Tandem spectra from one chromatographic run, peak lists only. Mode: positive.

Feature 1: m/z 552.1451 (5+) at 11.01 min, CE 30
mz:635.3900 int:917; mz:397.2447 int:908; mz:353.2181 int:1310; mz:327.2018 int:1300; mz:317.7033 int:958; mz:314.8668 int:981; mz:309.1912 int:1271; mz:300.1899 int:1092; mz:295.6919 int:1266; mz:285.5149 int:1807; mz:283.1751 int:1481; mz:273.6777 int:1993; mz:271.1753 int:936; mz:270.8403 int:1809; mz:265.1646 int:3408; mz:251.6648 int:2439; mz:243.6524 int:1100; mz:243.1515 int:4871; mz:229.6517 int:2742; mz:221.6405 int:2173; mz:221.1387 int:10000; mz:219.1233 int:950; mz:208.0691 int:1785; mz:207.6390 int:1515; mz:207.0651 int:2059; mz:199.6272 int:1206; mz:199.1254 int:7266; mz:190.1203 int:1268

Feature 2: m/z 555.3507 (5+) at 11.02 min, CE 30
mz:353.2173 int:1465; mz:339.7187 int:966; mz:329.5410 int:1112; mz:327.2034 int:1110; mz:320.5417 int:1016; mz:317.7052 int:901; mz:314.8662 int:1259; mz:309.1922 int:1069; mz:305.8665 int:893; mz:300.5253 int:1085; mz:300.1915 int:1589; mz:295.6928 int:1439; mz:285.5155 int:1915; mz:283.1758 int:1901; mz:273.6781 int:2294; mz:271.1753 int:983; mz:270.8407 int:2316; mz:265.1647 int:2910; mz:256.1624 int:1007; mz:252.1660 int:936; mz:251.6652 int:3062; mz:243.1516 int:4155; mz:229.6519 int:3433; mz:221.6403 int:1969; mz:221.1388 int:10000; mz:207.6389 int:2047; mz:199.6276 int:1478; mz:199.1253 int:6787

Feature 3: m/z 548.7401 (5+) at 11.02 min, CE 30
mz:459.2800 int:854; mz:415.2538 int:865; mz:397.2440 int:675; mz:371.2281 int:887; mz:353.2175 int:891; mz:327.2012 int:1167; mz:317.7049 int:686; mz:309.1913 int:1143; mz:300.1911 int:975; mz:285.5161 int:1157; mz:283.1758 int:1814; mz:273.6784 int:1332; mz:270.8402 int:1378; mz:265.1646 int:3687; mz:256.1642 int:1060; mz:251.6652 int:2203; mz:243.6529 int:1266; mz:243.1518 int:4895; mz:237.0755 int:803; mz:229.6523 int:2410; mz:221.6405 int:1643; mz:221.1388 int:10000; mz:219.1234 int:684; mz:207.6392 int:1155; mz:199.6276 int:1309; mz:199.1255 int:6123; mz:193.0502 int:781; mz:190.1201 int:1263

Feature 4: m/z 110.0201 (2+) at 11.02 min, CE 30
mz:198.7157 int:1816; mz:158.2262 int:1677; mz:128.2342 int:1891; mz:97.4230 int:10000; mz:88.5432 int:1959; mz:70.6648 int:1935; mz:55.1749 int:1901

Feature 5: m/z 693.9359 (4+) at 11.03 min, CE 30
mz:860.8707 int:1989; mz:693.9393 int:6089; mz:690.6822 int:2299; mz:690.4297 int:2145; mz:690.1816 int:7471; mz:689.9313 int:9146; mz:689.6802 int:4700; mz:686.8903 int:1412; mz:685.9229 int:1393; mz:685.6702 int:1847; mz:325.1280 int:2466; mz:320.5424 int:1614; mz:295.6911 int:1399; mz:291.1908 int:1622; mz:285.5161 int:1737; mz:283.1744 int:1754; mz:281.1021 int:2844; mz:273.6777 int:2822; mz:270.8388 int:1669; mz:265.1646 int:2115; mz:251.6653 int:3574; mz:243.1518 int:3132; mz:237.0760 int:10000; mz:229.6516 int:3047; mz:221.1386 int:8965; mz:207.6383 int:1603; mz:199.1253 int:4387; mz:193.0495 int:6553

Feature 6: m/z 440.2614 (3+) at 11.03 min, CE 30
mz:696.4334 int:379; mz:413.1812 int:798; mz:369.1542 int:1715; mz:325.1289 int:1844; mz:317.1590 int:457; mz:295.6475 int:706; mz:295.1461 int:1809; mz:281.1021 int:1921; mz:273.6346 int:603; mz:273.1331 int:1937; mz:251.6204 int:503; mz:251.1203 int:1133; mz:237.0756 int:1077; mz:221.1385 int:599; mz:198.0879 int:739; mz:193.0495 int:1823; mz:177.1123 int:1770; mz:176.0755 int:1037; mz:155.0993 int:416; mz:149.0233 int:966; mz:133.0859 int:4241; mz:131.0698 int:417; mz:124.0801 int:392; mz:110.5380 int:929; mz:110.0362 int:10000; mz:109.1014 int:399; mz:97.4232 int:864; mz:95.0855 int:505

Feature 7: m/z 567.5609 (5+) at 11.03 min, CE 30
mz:679.4186 int:1406; mz:635.3936 int:1433; mz:564.5566 int:2744; mz:564.3572 int:4316; mz:564.1571 int:2069; mz:561.3517 int:2515; mz:561.1517 int:3894; mz:560.9521 int:4458; mz:560.7521 int:2949; mz:353.2176 int:1379; mz:320.5420 int:1484; mz:317.7041 int:1605; mz:309.1911 int:1686; mz:300.1907 int:1696; mz:295.6912 int:2108; mz:285.5161 int:2025; mz:283.1751 int:1952; mz:273.6778 int:2181; mz:270.8401 int:1494; mz:265.1646 int:2505; mz:251.6650 int:3069; mz:243.1516 int:3967; mz:229.6517 int:3398; mz:221.6400 int:1394; mz:221.1385 int:10000; mz:207.6389 int:1836; mz:199.6270 int:1367; mz:199.1252 int:6636

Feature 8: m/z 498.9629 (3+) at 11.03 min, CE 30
mz:739.9286 int:603; mz:739.4264 int:723; mz:643.9048 int:333; mz:643.4064 int:506; mz:635.3927 int:395; mz:634.8940 int:528; mz:621.3980 int:337; mz:613.3807 int:323; mz:612.8811 int:562; mz:325.1290 int:413; mz:281.1020 int:706; mz:273.6782 int:346; mz:251.6644 int:423; mz:243.1513 int:462; mz:238.0794 int:1155; mz:237.0758 int:10000; mz:229.6517 int:436; mz:221.1386 int:857; mz:199.1249 int:518; mz:194.0531 int:926; mz:193.0495 int:9854; mz:177.1121 int:2095; mz:155.0989 int:367; mz:149.0234 int:3438; mz:133.0858 int:4902; mz:131.0701 int:390; mz:124.0807 int:334; mz:110.0362 int:1819

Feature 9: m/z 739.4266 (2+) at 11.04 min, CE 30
mz:1225.7549 int:289; mz:1224.7538 int:628; mz:739.4277 int:3525; mz:731.4150 int:640; mz:730.9151 int:1076; mz:722.4080 int:367; mz:721.9095 int:552; mz:413.1800 int:271; mz:369.1549 int:534; mz:325.1288 int:528; mz:281.1023 int:1107; mz:273.6780 int:207; mz:263.0910 int:194; mz:251.6651 int:338; mz:238.0794 int:820; mz:237.0760 int:10000; mz:229.6520 int:316; mz:221.1389 int:426; mz:194.0532 int:344; mz:193.0497 int:4062; mz:177.1123 int:1093; mz:149.0235 int:1356; mz:133.0859 int:3035; mz:131.0703 int:231; mz:117.0910 int:247; mz:110.5380 int:211; mz:110.0363 int:1927; mz:102.0675 int:231

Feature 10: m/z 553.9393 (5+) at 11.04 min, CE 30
mz:723.4376 int:622; mz:547.3364 int:623; mz:503.3068 int:788; mz:459.2809 int:810; mz:415.2541 int:965; mz:371.2284 int:1089; mz:353.2169 int:928; mz:327.2017 int:1436; mz:309.1913 int:1532; mz:287.1777 int:619; mz:285.5162 int:656; mz:283.1747 int:1836; mz:273.6786 int:707; mz:270.8407 int:739; mz:265.1648 int:2817; mz:251.6647 int:1178; mz:250.4893 int:765; mz:243.6533 int:1022; mz:243.1518 int:4929; mz:239.1498 int:707; mz:229.6522 int:1454; mz:221.6404 int:1779; mz:221.1388 int:10000; mz:219.1237 int:706; mz:207.6390 int:733; mz:199.6268 int:1620; mz:199.1254 int:7300; mz:190.1202 int:1696

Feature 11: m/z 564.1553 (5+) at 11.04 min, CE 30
mz:723.4423 int:873; mz:679.4167 int:1087; mz:397.2409 int:870; mz:353.2178 int:1561; mz:327.2017 int:1337; mz:320.5417 int:909; mz:317.7042 int:1392; mz:314.8661 int:1439; mz:309.1913 int:1423; mz:305.8662 int:1052; mz:300.1919 int:1249; mz:295.6911 int:1340; mz:285.5150 int:1899; mz:283.1752 int:1799; mz:273.6780 int:2634; mz:270.8401 int:1654; mz:265.1650 int:3464; mz:265.0708 int:1663; mz:256.1643 int:1261; mz:251.6647 int:3198; mz:243.6534 int:991; mz:243.1519 int:4019; mz:229.6522 int:3191; mz:221.6403 int:1700; mz:221.1388 int:10000; mz:207.6389 int:2158; mz:199.6276 int:1345; mz:199.1255 int:6860

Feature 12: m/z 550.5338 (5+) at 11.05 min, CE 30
mz:547.3326 int:635; mz:534.2633 int:709; mz:533.2587 int:2065; mz:503.3053 int:619; mz:459.2807 int:1026; mz:415.2543 int:1324; mz:371.2277 int:1378; mz:353.2172 int:843; mz:327.2002 int:1602; mz:309.1902 int:1285; mz:283.1756 int:2025; mz:265.1646 int:2681; mz:251.6642 int:710; mz:243.6535 int:876; mz:243.1516 int:3362; mz:239.1485 int:617; mz:229.6527 int:897; mz:222.1416 int:668; mz:221.6404 int:1823; mz:221.1386 int:9795; mz:219.1227 int:933; mz:212.1331 int:692; mz:208.0691 int:934; mz:207.0653 int:10000; mz:199.6275 int:1451; mz:199.1253 int:7749; mz:197.6251 int:643; mz:190.1198 int:1804

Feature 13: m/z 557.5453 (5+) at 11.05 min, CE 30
mz:547.3356 int:698; mz:503.3089 int:671; mz:415.2547 int:986; mz:397.2434 int:674; mz:371.2265 int:1196; mz:353.2180 int:1136; mz:327.2018 int:1278; mz:309.1899 int:1370; mz:300.1909 int:1024; mz:295.6914 int:767; mz:285.5154 int:1313; mz:283.1749 int:1498; mz:279.8410 int:726; mz:273.6774 int:987; mz:270.8398 int:1407; mz:265.1649 int:3699; mz:256.1639 int:973; mz:251.6644 int:1943; mz:243.6531 int:1219; mz:243.1516 int:4624; mz:239.1494 int:648; mz:229.6519 int:2407; mz:221.6402 int:1288; mz:221.1386 int:10000; mz:219.1233 int:724; mz:207.6392 int:1445; mz:199.6266 int:1158; mz:199.1253 int:6582

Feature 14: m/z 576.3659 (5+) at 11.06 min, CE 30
mz:656.9117 int:1405; mz:635.3906 int:1371; mz:573.5605 int:1277; mz:573.3625 int:3689; mz:573.1635 int:3616; mz:572.9625 int:2698; mz:570.1566 int:1881; mz:569.9564 int:3398; mz:569.7571 int:5269; mz:569.5573 int:2362; mz:353.2169 int:1279; mz:344.2203 int:1429; mz:339.7173 int:1409; mz:328.7112 int:1243; mz:327.2013 int:1295; mz:317.7042 int:1915; mz:300.1914 int:1400; mz:295.6914 int:1887; mz:285.5160 int:1250; mz:283.1750 int:1731; mz:273.6780 int:1849; mz:265.1650 int:2102; mz:251.6648 int:2262; mz:243.1516 int:3745; mz:229.6520 int:3174; mz:221.1386 int:10000; mz:207.6385 int:2068; mz:199.1253 int:7207

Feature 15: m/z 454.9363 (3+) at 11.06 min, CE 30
mz:443.5867 int:416; mz:413.1807 int:738; mz:369.1542 int:1693; mz:326.1332 int:348; mz:325.1285 int:1899; mz:317.6613 int:376; mz:317.1603 int:771; mz:295.6493 int:464; mz:295.1468 int:1248; mz:282.1068 int:341; mz:281.1023 int:2124; mz:273.6349 int:446; mz:273.1331 int:1349; mz:251.6215 int:378; mz:251.1205 int:1265; mz:237.0757 int:1130; mz:229.1073 int:338; mz:221.1386 int:730; mz:199.1248 int:428; mz:198.0887 int:475; mz:193.0497 int:1759; mz:177.1120 int:1655; mz:176.0756 int:856; mz:149.0234 int:1176; mz:133.0859 int:4417; mz:110.5378 int:1210; mz:110.0362 int:10000; mz:102.0674 int:463

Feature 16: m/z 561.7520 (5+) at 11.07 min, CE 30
mz:558.7494 int:1108; mz:558.5487 int:1433; mz:558.3473 int:1710; mz:558.1500 int:1080; mz:554.9427 int:1903; mz:554.7448 int:967; mz:371.2285 int:1068; mz:353.2170 int:1165; mz:327.2018 int:1449; mz:317.7041 int:1071; mz:309.1911 int:1484; mz:300.1908 int:889; mz:295.6904 int:862; mz:285.5155 int:1019; mz:283.1743 int:1724; mz:273.6776 int:1364; mz:270.8395 int:857; mz:265.1653 int:2632; mz:251.6649 int:2269; mz:243.1515 int:3584; mz:235.1180 int:913; mz:229.6523 int:2234; mz:221.6402 int:1398; mz:221.1387 int:10000; mz:219.1229 int:1018; mz:207.6387 int:1249; mz:199.6272 int:1188; mz:199.1252 int:6440

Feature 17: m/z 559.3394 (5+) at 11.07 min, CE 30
mz:723.4369 int:538; mz:679.4119 int:613; mz:635.3859 int:538; mz:591.3622 int:513; mz:552.1462 int:489; mz:547.3322 int:679; mz:503.3070 int:635; mz:459.2798 int:834; mz:415.2542 int:1090; mz:397.2449 int:527; mz:371.2277 int:1271; mz:353.2178 int:847; mz:327.2016 int:1400; mz:309.1911 int:1142; mz:283.1750 int:2308; mz:279.8409 int:493; mz:265.1645 int:2917; mz:243.6535 int:869; mz:243.1515 int:3081; mz:239.1480 int:654; mz:222.1414 int:588; mz:221.6404 int:1353; mz:221.1385 int:10000; mz:219.1231 int:809; mz:212.1331 int:475; mz:199.6268 int:1705; mz:199.1252 int:6685; mz:197.6257 int:484

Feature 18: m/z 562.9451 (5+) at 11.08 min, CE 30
mz:679.4144 int:698; mz:459.2791 int:789; mz:415.2531 int:1106; mz:371.2278 int:1212; mz:353.2174 int:1185; mz:327.2015 int:1266; mz:309.1909 int:1366; mz:300.1912 int:590; mz:285.5164 int:803; mz:283.1751 int:1676; mz:279.8403 int:603; mz:273.6772 int:875; mz:270.8398 int:1010; mz:265.1646 int:4114; mz:256.1639 int:1120; mz:251.6654 int:983; mz:243.6534 int:1143; mz:243.1515 int:4182; mz:237.0755 int:819; mz:229.6524 int:1227; mz:222.1419 int:703; mz:221.6401 int:1840; mz:221.1386 int:10000; mz:219.1228 int:795; mz:212.1330 int:921; mz:207.6386 int:797; mz:199.6272 int:1333; mz:199.1253 int:6230

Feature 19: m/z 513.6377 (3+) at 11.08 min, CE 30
mz:761.9432 int:425; mz:761.4408 int:543; mz:665.9228 int:377; mz:665.4194 int:660; mz:657.4086 int:281; mz:656.9069 int:468; mz:643.9077 int:439; mz:643.4066 int:785; mz:635.3959 int:442; mz:634.8940 int:764; mz:325.1284 int:381; mz:281.1013 int:601; mz:251.6645 int:386; mz:243.1514 int:343; mz:238.0792 int:1160; mz:237.0759 int:10000; mz:229.6518 int:394; mz:221.1386 int:911; mz:199.1255 int:499; mz:194.0529 int:765; mz:193.0495 int:8657; mz:177.1121 int:1842; mz:155.0991 int:384; mz:149.0235 int:2776; mz:133.0858 int:4250; mz:131.0705 int:309; mz:124.0804 int:366; mz:110.0362 int:1354

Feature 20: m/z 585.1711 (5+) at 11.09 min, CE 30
mz:679.4173 int:1016; mz:582.3682 int:2223; mz:582.1682 int:2803; mz:581.9681 int:3293; mz:581.7694 int:1432; mz:578.9632 int:1720; mz:578.7625 int:2922; mz:578.5620 int:2966; mz:578.3645 int:1537; mz:353.2169 int:1390; mz:339.7179 int:1174; mz:327.2013 int:1295; mz:317.7059 int:1348; mz:314.8680 int:1043; mz:309.1910 int:1151; mz:300.1913 int:1121; mz:295.6916 int:1720; mz:285.5149 int:1259; mz:283.1750 int:1655; mz:273.6780 int:2002; mz:270.8400 int:1021; mz:265.1649 int:2377; mz:251.6650 int:2469; mz:243.1520 int:3086; mz:229.6521 int:2471; mz:221.6403 int:1534; mz:221.1388 int:10000; mz:207.6386 int:1655

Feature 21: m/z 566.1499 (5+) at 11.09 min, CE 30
mz:635.3857 int:937; mz:549.2896 int:1246; mz:397.2439 int:1040; mz:371.2279 int:904; mz:353.2179 int:1206; mz:327.2014 int:1260; mz:317.7052 int:850; mz:309.1923 int:1423; mz:300.1898 int:1434; mz:295.6910 int:1047; mz:285.5157 int:1514; mz:283.1749 int:2015; mz:273.6789 int:1584; mz:270.8398 int:1387; mz:265.1645 int:3325; mz:256.1646 int:1027; mz:251.6650 int:2251; mz:243.6529 int:1270; mz:243.1520 int:4172; mz:235.1174 int:1108; mz:229.6521 int:2229; mz:221.6407 int:1779; mz:221.1388 int:10000; mz:219.1229 int:966; mz:212.1336 int:795; mz:207.6398 int:1438; mz:199.6267 int:1010; mz:199.1253 int:5654

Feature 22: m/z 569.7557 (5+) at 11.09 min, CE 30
mz:679.4156 int:1016; mz:567.1524 int:1798; mz:566.9529 int:1562; mz:563.7469 int:1405; mz:563.5464 int:1985; mz:353.2173 int:1573; mz:327.2019 int:1636; mz:317.7025 int:1185; mz:314.8666 int:1103; mz:309.1921 int:1816; mz:300.1914 int:1151; mz:291.1913 int:1089; mz:285.5155 int:1118; mz:283.1741 int:1735; mz:273.6783 int:1674; mz:270.8406 int:1708; mz:265.1651 int:3096; mz:256.1642 int:1091; mz:251.6649 int:2673; mz:243.6537 int:1245; mz:243.1521 int:3484; mz:229.6521 int:2842; mz:221.6404 int:1676; mz:221.1388 int:10000; mz:219.1235 int:1333; mz:207.6389 int:2223; mz:199.6278 int:1328; mz:199.1253 int:5913

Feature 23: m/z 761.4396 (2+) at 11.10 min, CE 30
mz:1269.7863 int:249; mz:1268.7759 int:449; mz:761.4405 int:3389; mz:753.4297 int:503; mz:752.9279 int:945; mz:744.4230 int:303; mz:743.9230 int:488; mz:413.1810 int:247; mz:369.1537 int:538; mz:325.1288 int:797; mz:281.1021 int:2439; mz:273.6777 int:235; mz:255.0860 int:240; mz:251.6649 int:338; mz:238.0794 int:947; mz:237.0759 int:10000; mz:229.6516 int:344; mz:221.1385 int:435; mz:194.0532 int:320; mz:193.0496 int:4299; mz:177.1121 int:1218; mz:176.0752 int:246; mz:149.0234 int:1934; mz:133.0859 int:3591; mz:131.0702 int:255; mz:117.0909 int:252; mz:110.5380 int:282; mz:110.0362 int:2445

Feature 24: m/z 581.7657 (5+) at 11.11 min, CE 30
mz:723.4449 int:916; mz:545.3212 int:983; mz:412.2858 int:1102; mz:394.2751 int:1975; mz:371.2284 int:1014; mz:353.2178 int:1004; mz:337.2529 int:998; mz:327.2022 int:1141; mz:317.7049 int:1119; mz:314.8669 int:1122; mz:309.1916 int:1354; mz:300.1912 int:1732; mz:295.6911 int:1018; mz:291.1899 int:1117; mz:285.5154 int:1572; mz:283.1758 int:1642; mz:273.6783 int:1792; mz:271.1736 int:1132; mz:270.8398 int:1718; mz:265.1644 int:2837; mz:251.6646 int:3130; mz:243.6528 int:1006; mz:243.1515 int:3806; mz:229.6517 int:3269; mz:221.6396 int:1398; mz:221.1385 int:10000; mz:207.6383 int:1475; mz:199.6272 int:1531

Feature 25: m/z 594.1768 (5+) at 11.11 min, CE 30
mz:679.4180 int:947; mz:591.1725 int:1364; mz:590.9720 int:2278; mz:590.7734 int:2661; mz:590.5729 int:1595; mz:587.7697 int:1096; mz:587.5674 int:1847; mz:587.3678 int:3374; mz:587.1671 int:1564; mz:577.2862 int:2181; mz:353.2173 int:805; mz:339.7174 int:1093; mz:335.2169 int:798; mz:328.7111 int:797; mz:320.5421 int:779; mz:309.1911 int:845; mz:295.6913 int:1105; mz:285.5153 int:1210; mz:283.1746 int:1091; mz:273.6779 int:1204; mz:265.1644 int:1578; mz:251.6647 int:1715; mz:243.1518 int:2126; mz:229.6520 int:1805; mz:221.6402 int:976; mz:221.1386 int:6436; mz:207.6389 int:953; mz:207.0654 int:10000

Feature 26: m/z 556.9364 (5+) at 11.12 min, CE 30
mz:679.4197 int:796; mz:553.5964 int:1090; mz:371.2282 int:1249; mz:353.2169 int:1022; mz:327.2008 int:1157; mz:309.1914 int:970; mz:300.1920 int:813; mz:285.5156 int:926; mz:283.1750 int:1794; mz:273.6779 int:972; mz:270.8407 int:818; mz:265.1649 int:3706; mz:256.1647 int:992; mz:251.6652 int:1606; mz:250.1414 int:961; mz:243.6522 int:1489; mz:243.1515 int:4871; mz:235.1174 int:1030; mz:230.1539 int:775; mz:229.6526 int:1014; mz:221.6401 int:1642; mz:221.1386 int:10000; mz:219.1230 int:1484; mz:212.1334 int:817; mz:207.6389 int:875; mz:199.6269 int:2197; mz:199.1252 int:6177; mz:193.0498 int:1293

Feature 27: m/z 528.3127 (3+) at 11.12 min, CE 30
mz:783.9539 int:417; mz:783.4512 int:330; mz:687.9351 int:261; mz:687.4326 int:536; mz:665.9220 int:513; mz:665.4198 int:764; mz:657.4068 int:452; mz:656.9064 int:673; mz:369.1535 int:307; mz:325.1276 int:370; mz:281.1023 int:589; mz:251.6645 int:362; mz:238.0791 int:1219; mz:237.0759 int:10000; mz:229.6520 int:377; mz:221.1384 int:844; mz:199.1252 int:461; mz:194.0529 int:702; mz:193.0495 int:7676; mz:177.1122 int:1968; mz:175.0970 int:261; mz:155.0989 int:284; mz:149.0234 int:2720; mz:133.0858 int:4495; mz:131.0702 int:296; mz:124.0807 int:434; mz:117.0911 int:271; mz:110.0362 int:1608

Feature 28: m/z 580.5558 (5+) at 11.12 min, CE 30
mz:635.3828 int:745; mz:459.2791 int:781; mz:415.2539 int:829; mz:371.2282 int:1048; mz:353.2175 int:1133; mz:327.2018 int:1260; mz:309.1915 int:1257; mz:300.1914 int:642; mz:285.5156 int:1125; mz:283.1749 int:1853; mz:279.8419 int:742; mz:273.6788 int:647; mz:270.8397 int:1006; mz:265.6656 int:693; mz:265.1646 int:2715; mz:251.6638 int:948; mz:243.6530 int:1447; mz:243.1515 int:3787; mz:239.1486 int:753; mz:229.6519 int:1209; mz:222.1418 int:646; mz:221.6401 int:1404; mz:221.1386 int:10000; mz:219.1232 int:883; mz:212.1333 int:807; mz:207.6385 int:1021; mz:199.6267 int:1316; mz:199.1253 int:7227

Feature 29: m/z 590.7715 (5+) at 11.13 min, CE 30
mz:467.2356 int:1801; mz:466.2288 int:6373; mz:465.2219 int:8402; mz:464.2189 int:2498; mz:422.2395 int:1205; mz:407.2167 int:1246; mz:353.2169 int:1367; mz:349.2086 int:1572; mz:347.1942 int:1147; mz:343.1655 int:7665; mz:335.2167 int:1129; mz:327.2006 int:1175; mz:317.7047 int:1575; mz:309.1902 int:1237; mz:300.1917 int:1538; mz:295.6900 int:2262; mz:285.5166 int:1630; mz:283.1748 int:2036; mz:273.6775 int:2541; mz:270.8404 int:1626; mz:265.1649 int:2538; mz:251.6646 int:3069; mz:243.6533 int:1204; mz:243.1515 int:4727; mz:229.6518 int:3141; mz:221.6407 int:2248; mz:221.1384 int:10000; mz:207.6389 int:2202

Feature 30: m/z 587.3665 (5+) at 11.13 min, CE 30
mz:584.9651 int:1360; mz:584.7640 int:2852; mz:584.5615 int:2357; mz:581.3579 int:1435; mz:465.2250 int:6255; mz:464.2177 int:8536; mz:421.2365 int:1397; mz:406.2133 int:1306; mz:392.1963 int:1055; mz:353.2169 int:1126; mz:348.2075 int:2226; mz:346.1922 int:1049; mz:329.5412 int:1087; mz:327.2014 int:1063; mz:300.1917 int:1640; mz:295.6917 int:1203; mz:285.5165 int:1393; mz:283.1751 int:1656; mz:273.6778 int:1221; mz:270.8399 int:1099; mz:265.1643 int:2617; mz:256.1632 int:1302; mz:251.6650 int:2674; mz:243.1515 int:3684; mz:229.6519 int:3222; mz:221.6395 int:1267; mz:221.1387 int:10000; mz:207.6381 int:1053

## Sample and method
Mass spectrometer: Thermo Scientific Q Exactive Plus
Repository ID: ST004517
